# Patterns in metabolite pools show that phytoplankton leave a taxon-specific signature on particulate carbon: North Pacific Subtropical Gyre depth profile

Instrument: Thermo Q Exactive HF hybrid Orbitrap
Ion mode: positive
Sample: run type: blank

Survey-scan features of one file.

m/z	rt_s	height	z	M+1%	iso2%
282.191	99	3.2e5	1	12	-
110.522	99	2.4e5	-	-	-
349.147	99	1.1e5	-	-	-
291.144	99	4.7e4	-	-	-
127.062	99	4.6e4	-	-	-
302.197	100	2.3e5	-	-	-
372.223	100	1.1e5	-	-	-
326.218	100	7.2e4	-	-	-
303.142	100	5.0e4	-	-	-
236.186	102	6.3e4	-	-	-
266.160	102	5.7e4	-	-	-
258.170	102	6.7e4	-	-	-
308.171	103	5.9e4	-	-	-
207.029	103	7.8e4	-	-	-
216.096	104	1.5e5	-	-	-
134.064	105	2.2e5	-	-	-
114.074	106	2.7e5	-	-	-
238.202	106	2.5e5	-	-	-
215.125	107	2.8e5	-	-	-
243.087	107	1.1e5	-	-	-
375.129	108	7.0e4	-	-	-
202.083	108	5.3e4	-	-	-
193.144	109	2.7e5	-	-	-
171.102	109	9.5e4	-	-	-
130.159	110	5.0e4	-	-	-
190.050	110	4.7e4	-	-	-
136.062	110	5.5e5	-	-	-
127.039	110	4.2e5	-	-	-
126.055	110	1.3e5	-	-	-
157.086	110	1.2e5	-	-	-
141.102	110	7.6e4	-	-	-
156.102	110	7.4e4	-	-	-
129.055	110	6.6e4	-	-	-
138.055	110	6.1e4	-	-	-
140.071	110	5.7e4	-	-	-
113.035	110	5.7e4	-	-	-
167.070	110	5.2e4	-	-	-
154.086	110	5.0e4	-	-	-
137.071	110	4.7e4	-	-	-
167.034	111	1.1e5	-	-	-
216.094	111	2.1e5	-	-	-
150.027	111	9.5e4	-	-	-
196.550	111	6.6e4	-	-	-
436.343	111	5.7e4	-	-	-
228.233	112	9.2e4	-	-	-
379.160	112	9.0e4	-	-	-
160.023	112	8.2e4	-	-	-
142.004	112	7.3e4	-	-	-
104.090	112	6.9e4	-	-	-
142.996	112	5.6e4	-	-	-
184.540	112	4.9e4	-	-	-
216.096	112	2.1e5	-	-	-
419.153	112	1.0e5	-	-	-
442.229	112	5.3e4	-	-	-
111.541	112	5.3e4	-	-	-
299.258	112	5.0e4	-	-	-
197.117	112	4.7e4	-	-	-
172.108	112	3.5e5	-	-	-
155.082	112	1.6e5	-	-	-
166.098	112	1.2e5	-	-	-
279.159	112	9.9e4	-	-	-
107.061	112	9.8e4	-	-	-
170.985	112	9.7e4	-	-	-
414.197	112	8.2e4	-	-	-
99.075	112	7.8e4	-	-	-
171.088	112	5.4e4	-	-	-
274.122	112	5.4e4	-	-	-
217.089	113	2.3e5	-	-	-
241.107	113	4.9e4	-	-	-
204.098	113	4.8e4	-	-	-
184.072	113	4.7e4	-	-	-
214.064	113	8.7e4	-	-	-
157.086	113	1.2e5	-	-	-
195.102	113	5.0e4	-	-	-
165.091	113	4.9e4	-	-	-
213.149	113	4.6e4	-	-	-
122.045	114	5.8e4	-	-	-
181.086	114	4.7e4	-	-	-
159.031	114	1.3e5	-	-	-
178.109	114	5.0e4	-	-	-
274.165	114	5.0e4	-	-	-
282.191	115	2.1e5	-	-	-
237.134	115	1.6e5	-	-	-
254.160	115	1.2e5	-	-	-
174.088	115	1.2e5	-	-	-
298.223	115	1.1e5	-	-	-
209.120	115	9.1e4	-	-	-
253.165	115	8.7e4	-	-	-
270.191	115	8.3e4	-	-	-
377.145	115	7.8e4	-	-	-
205.097	115	3.1e5	-	-	-
188.071	115	2.0e5	-	-	-
104.035	115	1.7e5	-	-	-
259.116	115	7.9e4	-	-	-
185.104	115	7.3e4	-	-	-
147.113	115	4.6e4	-	-	-
186.185	116	1.3e5	-	-	-
151.098	116	4.6e4	-	-	-
227.176	116	1.6e5	-	-	-
137.108	116	5.5e4	-	-	-
161.092	116	9.2e4	-	-	-
199.119	116	8.2e4	-	-	-
125.108	116	4.7e4	-	-	-
183.102	117	1.3e5	-	-	-
412.182	117	5.7e4	-	-	-
211.097	117	5.3e4	-	-	-
246.170	117	5.2e4	-	-	-
115.087	118	3.9e5	-	-	-
173.081	119	1.7e5	-	-	-
329.123	119	6.1e4	-	-	-
318.159	119	4.8e4	-	-	-
171.101	120	7.1e4	-	-	-
197.104	121	2.9e5	-	-	-
214.116	121	8.6e4	-	-	-
217.107	121	6.2e4	-	-	-
193.013	121	6.3e4	-	-	-
99.014	122	4.8e4	-	-	-
158.986	122	4.8e4	-	-	-
342.176	122	5.2e4	-	-	-
310.186	122	5.0e4	-	-	-
340.197	123	3.3e5	1	15	-
136.062	123	2.7e5	-	-	-
143.082	123	2.5e5	-	-	-
214.115	123	6.9e4	-	-	-
168.096	123	6.9e4	-	-	-
150.085	123	6.6e4	-	-	-
247.118	123	5.1e4	-	-	-
312.166	123	2.2e5	1	15	-
317.121	123	2.0e5	-	-	-
231.086	123	7.0e4	-	-	-
295.139	124	1.4e5	-	-	-
298.186	124	1.3e5	-	-	-
293.160	124	1.2e5	-	-	-
326.218	124	1.0e5	-	-	-
277.129	124	7.5e4	-	-	-
167.034	124	7.5e4	-	-	-
344.228	125	5.5e5	1	15	-
327.202	125	2.5e5	-	-	-
372.260	125	2.1e5	-	-	-
315.105	125	1.3e5	-	-	-
217.071	125	6.3e4	-	-	-
349.184	125	6.1e4	-	-	-
333.152	125	2.9e5	1	15	-
310.150	125	1.9e5	-	-	-
162.088	125	6.9e4	-	-	-
186.552	125	5.6e4	-	-	-
311.170	126	3.3e5	1	17	-
225.073	126	5.7e4	-	-	-
185.081	126	1.3e5	-	-	-
203.092	126	6.7e4	-	-	-
172.133	126	6.7e4	-	-	-
122.060	126	5.9e4	-	-	-
358.207	127	4.8e4	-	-	-
171.101	127	6.5e4	-	-	-
109.077	128	5.3e5	-	-	-
158.093	128	3.3e5	-	-	-
130.061	128	2.2e5	-	-	-
370.208	128	6.7e4	-	-	-
347.132	128	4.7e4	-	-	-
227.089	129	1.3e5	-	-	-
205.107	129	9.3e4	-	-	-
222.134	129	8.9e4	-	-	-
250.165	129	2.0e5	-	-	-
388.218	129	1.0e5	-	-	-
146.129	129	7.7e4	-	-	-
158.129	129	5.4e4	-	-	-
416.249	130	7.2e4	-	-	-
173.080	130	6.0e4	-	-	-
99.014	130	5.8e4	-	-	-
338.181	132	1.8e5	-	-	-
153.055	132	9.4e4	-	-	-
426.197	132	5.7e4	-	-	-
336.166	132	4.9e4	-	-	-
292.176	132	2.5e5	1	13	-
211.097	132	2.4e5	1	12	-
264.144	132	1.4e5	-	-	-
247.118	132	6.2e4	-	-	-
366.176	133	5.1e4	-	-	-
431.153	133	4.6e4	-	-	-
269.100	133	1.8e5	-	-	-
171.065	133	5.6e4	-	-	-
189.135	133	7.4e4	-	-	-
171.102	134	6.3e4	-	-	-
200.103	134	4.7e4	-	-	-
294.191	134	3.4e5	1	17	-
266.160	134	4.2e5	1	11	-
271.115	134	2.5e5	-	-	-
249.134	134	2.4e5	1	13	-
111.541	135	5.0e4	-	-	-
373.150	135	4.7e4	-	-	-
214.063	136	4.8e4	-	-	-
391.160	136	5.7e4	-	-	-
171.102	137	7.0e4	-	-	-
214.115	137	6.6e4	-	-	-
141.047	137	4.0e5	-	-	-
136.062	137	3.3e5	-	-	-
173.081	137	6.0e4	-	-	-
140.071	137	5.9e4	-	-	-
159.102	137	5.0e4	-	-	-
129.055	137	4.9e4	-	-	-
171.102	140	8.1e4	-	-	-
129.103	141	3.3e5	-	-	-
174.070	141	2.3e5	-	-	-
169.145	141	2.2e5	-	-	-
160.108	141	1.7e5	-	-	-
141.066	141	1.3e5	-	-	-
158.075	141	1.3e5	-	-	-
159.077	141	1.2e5	-	-	-
156.113	141	1.0e5	-	-	-
139.982	141	9.6e4	-	-	-
171.102	141	8.9e4	-	-	-
120.085	141	6.1e4	-	-	-
217.107	141	5.7e4	-	-	-
111.541	141	5.6e4	-	-	-
116.107	142	1.9e5	-	-	-
166.136	142	1.5e5	-	-	-
197.123	142	6.5e4	-	-	-
147.100	142	4.4e5	-	-	-
181.128	142	9.3e4	-	-	-
164.126	142	9.0e4	-	-	-
186.124	142	6.4e4	-	-	-
243.183	142	6.0e4	-	-	-
812.141	142	6.0e4	-	-	-
157.061	142	4.9e4	-	-	-
137.082	143	3.0e5	-	-	-
163.072	143	2.2e5	-	-	-
257.102	143	1.1e5	-	-	-
110.522	143	2.4e5	-	-	-
214.115	144	8.1e4	-	-	-
171.102	144	7.1e4	-	-	-
370.244	144	6.2e4	-	-	-
307.175	144	6.1e4	-	-	-
342.213	144	6.1e4	-	-	-
387.127	145	4.6e4	-	-	-
347.168	145	6.9e4	-	-	-
217.107	146	4.9e4	-	-	-
410.203	146	4.6e4	-	-	-
173.081	146	5.3e4	-	-	-
382.171	147	7.2e4	-	-	-
200.038	147	2.0e5	-	-	-
209.154	147	4.8e4	-	-	-
433.030	148	2.7e5	-	-	-
173.080	148	5.4e4	-	-	-
171.102	149	8.7e4	-	-	-
199.097	150	7.3e4	-	-	-
99.014	150	5.4e4	-	-	-
223.097	150	4.9e4	-	-	-
160.072	151	6.8e4	-	-	-
173.080	151	5.4e4	-	-	-
145.061	151	2.9e5	-	-	-
214.064	151	6.5e4	-	-	-
213.135	151	4.7e4	-	-	-
148.087	151	4.6e4	-	-	-
200.038	152	1.9e5	-	-	-
216.096	152	1.7e5	-	-	-
171.102	152	8.9e4	-	-	-
216.095	153	1.4e5	-	-	-
347.134	153	1.3e5	-	-	-
217.107	153	4.9e4	-	-	-
130.087	154	4.5e5	-	-	-
96.045	154	4.1e5	-	-	-
123.056	154	3.5e5	-	-	-
126.055	154	3.0e5	-	-	-
125.071	154	3.0e5	-	-	-
111.045	154	2.9e5	-	-	-
112.076	154	2.7e5	-	-	-
114.055	154	1.8e5	-	-	-
129.055	154	1.8e5	-	-	-
142.086	154	1.5e5	-	-	-
96.056	154	1.5e5	-	-	-
112.040	154	1.1e5	-	-	-
154.086	154	9.6e4	-	-	-
139.087	154	7.6e4	-	-	-
137.071	154	6.4e4	-	-	-
123.092	154	6.3e4	-	-	-
217.106	154	6.2e4	-	-	-
109.029	154	6.2e4	-	-	-
158.081	154	5.6e4	-	-	-
158.118	154	5.6e4	-	-	-
245.096	154	5.2e4	-	-	-
165.091	154	5.1e4	-	-	-
200.147	154	4.8e4	-	-	-
197.117	154	4.8e4	-	-	-
230.085	154	4.7e5	-	-	-
210.019	154	4.9e4	-	-	-
359.134	154	2.0e5	1	21	-
433.532	154	1.1e5	-	-	-
183.124	155	1.7e5	-	-	-
132.077	155	1.0e5	-	-	-
118.098	155	7.6e4	-	-	-
290.160	155	7.2e4	-	-	-
135.077	155	2.6e5	-	-	-
177.087	155	9.1e4	-	-	-
394.171	156	1.2e5	-	-	-
191.031	156	1.3e5	-	-	-
211.094	158	1.7e5	-	-	-
234.170	158	7.5e4	-	-	-
189.112	158	6.8e4	-	-	-
173.081	160	5.5e4	-	-	-
133.061	160	3.5e5	-	-	-
156.077	160	2.6e5	-	-	-
97.515	161	5.2e4	-	-	-
110.522	161	2.4e5	-	-	-
171.102	162	1.2e5	-	-	-
245.096	162	8.2e4	-	-	-
123.117	162	6.8e4	-	-	-
216.095	162	1.5e5	-	-	-
214.115	162	5.1e4	-	-	-
356.192	162	3.9e5	1	14	-
384.223	162	2.6e5	1	17	-
113.035	162	7.8e4	-	-	-
153.066	162	6.3e4	-	-	-
249.133	162	5.3e4	-	-	-
282.163	162	5.1e4	-	-	-
326.218	163	4.5e5	1	14	-
303.142	163	1.7e5	-	-	-
281.160	163	4.2e5	-	-	-
171.102	163	6.7e4	-	-	-
170.093	164	3.2e5	-	-	-
145.097	164	2.3e5	-	-	-
95.061	164	1.4e5	-	-	-
121.102	165	4.8e4	-	-	-
416.286	166	6.8e4	-	-	-
388.254	166	2.2e5	-	-	-
371.228	166	9.0e4	-	-	-
400.254	168	1.8e5	1	20	-
372.223	168	4.1e5	-	-	-
377.179	168	8.7e4	-	-	-
103.051	170	4.1e5	-	-	-
171.102	170	1.0e5	-	-	-
185.117	170	9.1e4	-	-	-
232.120	170	7.4e4	-	-	-
122.060	170	5.5e4	-	-	-
354.212	170	4.9e4	-	-	-
173.080	170	4.8e4	-	-	-
284.140	170	2.5e5	1	19	-
174.124	171	1.3e5	-	-	-
373.226	171	7.1e4	-	-	-
355.196	171	1.7e5	-	-	-
200.147	171	5.5e4	-	-	-
180.096	172	5.4e4	-	-	-
118.062	172	5.0e4	-	-	-
313.128	173	1.5e5	-	-	-
348.166	173	1.1e5	-	-	-
190.119	173	6.6e4	-	-	-
255.086	173	5.1e4	-	-	-
171.102	174	7.0e4	-	-	-
384.223	174	2.9e5	1	20	-
356.192	174	3.7e5	1	16	-
339.165	174	1.2e5	-	-	-
361.147	174	1.1e5	-	-	-
157.097	175	1.5e5	-	-	-
129.055	176	6.4e4	-	-	-
386.202	176	5.8e4	-	-	-
259.148	176	5.4e5	-	-	-
128.107	176	4.7e5	1	8	-
230.085	176	4.4e5	-	-	-
175.097	176	1.5e5	-	-	-
245.096	176	1.4e5	-	-	-
131.071	176	1.2e5	-	-	-
171.102	176	1.2e5	-	-	-
101.108	176	8.9e4	-	-	-
173.117	176	6.8e4	-	-	-
173.081	176	6.2e4	-	-	-
135.102	176	6.2e4	-	-	-
199.133	176	5.6e4	-	-	-
91.059	176	7.7e4	-	-	-
132.085	177	2.1e5	-	-	-
432.245	177	5.6e4	-	-	-
414.234	177	4.9e4	-	-	-
333.202	177	4.6e4	-	-	-
292.176	177	1.9e5	-	-	-
326.181	177	1.1e5	-	-	-
282.155	177	1.1e5	-	-	-
310.186	177	8.2e4	-	-	-
338.181	177	5.2e4	-	-	-
171.102	178	6.8e4	-	-	-
394.171	178	9.6e4	-	-	-
352.197	178	5.6e4	-	-	-
164.557	178	5.0e4	-	-	-
359.134	179	2.1e5	-	-	-
150.085	179	9.1e4	-	-	-
231.087	179	5.0e4	-	-	-
196.091	179	1.6e5	-	-	-
116.082	179	3.4e5	-	-	-
324.166	179	1.2e5	-	-	-
190.032	180	4.6e5	1	10	-
289.128	180	4.3e5	1	16	-
229.041	180	1.8e5	-	-	-
329.121	180	7.2e4	-	-	-
130.069	180	7.0e4	-	-	-
207.059	180	3.1e5	-	-	-
252.117	180	3.0e5	1	13	-
268.176	180	8.0e4	-	-	-
206.175	180	5.7e4	-	-	-
142.070	180	6.3e4	-	-	-
245.102	180	6.0e4	-	-	-
169.141	180	4.7e4	-	-	-
251.149	181	8.1e4	-	-	-
91.051	181	2.0e5	-	-	-
